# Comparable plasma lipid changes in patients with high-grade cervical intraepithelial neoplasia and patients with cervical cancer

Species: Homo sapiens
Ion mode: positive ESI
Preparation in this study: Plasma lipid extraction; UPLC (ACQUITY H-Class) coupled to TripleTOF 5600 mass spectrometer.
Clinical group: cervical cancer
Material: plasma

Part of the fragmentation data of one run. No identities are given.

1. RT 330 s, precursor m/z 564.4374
Peak m/z = 64.9235,104.1167,547.3522,564.4376
rel. int. = 4.2,4.2,8.4,100.0

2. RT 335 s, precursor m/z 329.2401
Peak m/z = 98.9811,98.9854,98.9882,174.9827,174.9921,176.9883,250.9920,252.9949,253.0017
rel. int. = 50.0,74.4,37.8,37.8,62.2,50.0,37.8,100.0,74.4

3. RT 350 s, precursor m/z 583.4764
Peak m/z = 59.0636,583.4733,583.4836
rel. int. = 9.9,100.0,81.7

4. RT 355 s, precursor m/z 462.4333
Peak m/z = 184.1091,341.0000,341.0131,429.0767,429.0854,445.1068,445.1127,445.1187,445.1276,445.1336,462.4330
rel. int. = 16.3,16.3,33.3,33.3,33.3,66.7,57.7,74.8,100.0,57.7,33.3

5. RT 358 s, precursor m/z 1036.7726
Peak m/z = 686.2065,798.9264,912.7928,915.8346,932.6293,933.0479,933.2809,934.7577,948.7190,1036.7655
rel. int. = 3.2,3.2,3.2,3.2,3.2,3.2,3.2,3.2,3.2,100.0

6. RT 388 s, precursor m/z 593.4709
Peak m/z = 584.9373,593.4631,593.4735
rel. int. = 11.8,100.0,92.8

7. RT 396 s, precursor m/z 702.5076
Peak m/z = 184.0691,702.5020,702.5094
rel. int. = 3.2,51.9,100.0

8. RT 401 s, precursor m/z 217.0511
Peak m/z = 59.0634,98.9714,129.1295,158.0080,158.0133,158.0187,158.0222,175.9785,199.1329,199.1628,217.0501
rel. int. = 17.9,17.9,17.9,36.6,100.0,27.7,54.5,17.9,17.9,17.9,63.4

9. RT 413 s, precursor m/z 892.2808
Peak m/z = 59.0611,892.2744,892.2870
rel. int. = 12.0,81.4,100.0

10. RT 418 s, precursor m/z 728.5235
Peak m/z = 728.3743,728.4239,728.5001,728.5078,728.5154,728.5269,728.5345,728.5459,728.5574,728.5802,728.5878,728.6031,728.6107,728.6183,728.7366,728.7938,728.8663,728.9197
rel. int. = 10.7,10.2,62.7,100.0,58.2,62.7,99.5,42.8,42.4,74.5,84.7,43.9,42.8,31.1,5.1,5.1,5.1,5.1

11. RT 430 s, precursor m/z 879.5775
Peak m/z = 571.2515,804.5511,879.5867
rel. int. = 7.0,14.0,100.0

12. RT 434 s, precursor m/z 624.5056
Peak m/z = 132.1347,624.5067,624.5137
rel. int. = 4.9,65.2,100.0

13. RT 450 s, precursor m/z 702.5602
Peak m/z = 90.0673,170.1203,184.0708,697.5185,702.5540,702.5614
rel. int. = 2.6,2.6,5.1,5.1,99.8,100.0

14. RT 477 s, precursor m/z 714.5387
Peak m/z = 184.0671,184.1016,475.0263,502.7270,524.9657,531.4015,534.4577,586.1315,594.1837,610.8581,629.7258,631.1484,651.9001,652.8276,654.4133,712.3403,714.5291,714.5367,714.5443
rel. int. = 4.4,4.4,4.4,4.4,4.4,4.4,4.4,4.4,4.4,4.4,4.4,4.4,4.4,4.4,4.4,8.7,54.6,77.3,100.0

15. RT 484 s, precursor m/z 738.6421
Peak m/z = 184.0825,570.5392,738.6319,738.6473
rel. int. = 7.0,14.0,100.0,93.0

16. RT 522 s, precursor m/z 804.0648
Peak m/z = 744.5477,745.5350,746.5190,746.5384,746.5615
rel. int. = 39.2,60.8,39.2,100.0,60.8

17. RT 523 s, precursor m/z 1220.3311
Peak m/z = 806.5475,806.5556,807.5591,828.5074,828.5236,828.5358,828.5602,828.5684,829.5488,1220.3129,1220.3226,1220.3375
rel. int. = 13.9,13.9,8.5,8.5,19.4,22.4,27.9,16.7,8.5,48.4,42.6,100.0

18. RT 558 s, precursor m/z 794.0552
Peak m/z = 782.5615,783.5499,783.5618,783.5737,783.5816,794.0497,794.0577
rel. int. = 44.6,27.7,38.6,33.2,33.2,100.0,72.3

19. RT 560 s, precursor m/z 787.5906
Peak m/z = 729.5590,729.5743,729.5819,729.5895,729.6086,787.5848,787.5927
rel. int. = 11.3,34.3,40.9,36.5,36.5,100.0,65.7

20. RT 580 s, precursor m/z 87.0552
Peak m/z = 59.0497,59.0541,59.0638,59.0703,70.0342,70.0673,87.0549,87.0589
rel. int. = 4.0,12.4,4.0,8.0,4.0,4.0,100.0,79.2

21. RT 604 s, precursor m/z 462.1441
Peak m/z = 341.0137,429.0772,429.0831,429.0889,429.1006,445.0954,445.1103,445.1222,445.1341,462.1449
rel. int. = 22.7,18.2,22.7,36.5,27.1,13.8,63.6,100.0,40.9,77.3

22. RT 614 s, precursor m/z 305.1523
Peak m/z = 64.9828,64.9942,113.0622,200.1733
rel. int. = 50.0,50.0,100.0,50.0

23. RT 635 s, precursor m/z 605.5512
Peak m/z = 89.1221,421.7528,487.1485,513.7980,515.4102,516.4307,520.1426,547.3606,574.2463,603.6566,605.5465,605.5535
rel. int. = 4.8,4.8,4.8,4.8,19.8,4.8,4.8,4.8,4.8,4.8,84.6,100.0

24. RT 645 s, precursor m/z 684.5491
Peak m/z = 88.1111,429.0908,667.5286,684.5407,684.5481,684.5592
rel. int. = 5.4,10.9,10.9,66.8,60.9,100.0

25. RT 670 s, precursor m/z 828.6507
Peak m/z = 770.4776,770.5756,770.5835,770.5992,770.6110,770.6227,770.6384,828.6413,828.6576
rel. int. = 8.1,55.8,60.4,100.0,51.6,43.8,19.6,77.3,85.0

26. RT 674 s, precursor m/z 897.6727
Peak m/z = 810.5890,810.6091,810.6252,839.5853,839.6058,839.6304,839.6508,897.6668,897.6837
rel. int. = 66.8,66.8,38.6,16.8,33.2,50.0,22.3,100.0,66.8

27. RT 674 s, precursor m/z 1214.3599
Peak m/z = 749.5149,808.5950,832.5708,1214.3525,1214.3673
rel. int. = 5.4,16.7,10.8,100.0,89.8

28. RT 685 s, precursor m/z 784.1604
Peak m/z = 124.9971,184.0597,738.5381
rel. int. = 100.0,100.0,100.0

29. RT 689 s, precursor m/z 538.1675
Peak m/z = 88.1088,281.0463,282.0562,283.0514,505.0861,521.1263,521.1424,538.1609,538.1675
rel. int. = 5.4,16.8,10.8,10.8,10.8,16.8,16.8,88.1,100.0

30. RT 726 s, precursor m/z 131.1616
Peak m/z = 60.0493,60.0536,70.0741,73.0790,74.0959,74.1020,75.0990,85.0338,88.0780,88.1085,89.1126,101.9511,102.9536,103.0611,131.1590,131.1622
rel. int. = 5.2,5.2,5.2,5.2,5.2,5.2,5.2,5.2,5.2,5.2,5.2,5.2,5.2,5.2,100.0,73.7

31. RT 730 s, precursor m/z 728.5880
Peak m/z = 339.2797,666.8201,666.8821,666.9404,668.9123,675.6492,679.3304,728.5845,728.5922
rel. int. = 6.9,6.9,6.9,6.9,6.9,6.9,6.9,85.5,100.0

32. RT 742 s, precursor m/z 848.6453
Peak m/z = 184.0763,848.6384,848.6467,848.6549
rel. int. = 9.4,100.0,59.1,83.5

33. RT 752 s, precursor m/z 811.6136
Peak m/z = 752.5608,753.5378,753.5650,811.6056,811.6136,811.6257
rel. int. = 12.1,9.1,15.0,93.5,87.6,100.0

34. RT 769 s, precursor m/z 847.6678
Peak m/z = 788.6340,789.5826,789.5906,789.5985,789.6064,789.6144,789.6263,789.6342,847.6641,847.6723
rel. int. = 15.0,24.8,19.9,29.6,49.5,44.7,39.8,29.6,100.0,74.7

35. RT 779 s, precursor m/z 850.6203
Peak m/z = 790.6320,792.6276,850.6130,850.6212,850.6295
rel. int. = 18.5,11.9,69.0,100.0,81.0

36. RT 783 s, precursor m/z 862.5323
Peak m/z = 833.6249,862.5287,862.5412
rel. int. = 35.4,91.6,100.0

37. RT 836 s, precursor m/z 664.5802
Peak m/z = 339.2903,629.5223,629.5365,629.5472,647.5482,647.5948,664.5748,664.5894
rel. int. = 10.3,10.3,36.6,21.1,10.3,16.0,100.0,52.6

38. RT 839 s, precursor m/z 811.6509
Peak m/z = 626.4489,811.6501
rel. int. = 12.1,100.0

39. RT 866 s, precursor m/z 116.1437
Peak m/z = 72.0810,74.0982,116.1428
rel. int. = 0.6,15.2,100.0

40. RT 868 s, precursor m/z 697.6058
Peak m/z = 59.0614,59.0711,637.2924,695.4374,697.6038,697.6150
rel. int. = 11.7,7.5,7.5,7.5,100.0,88.4
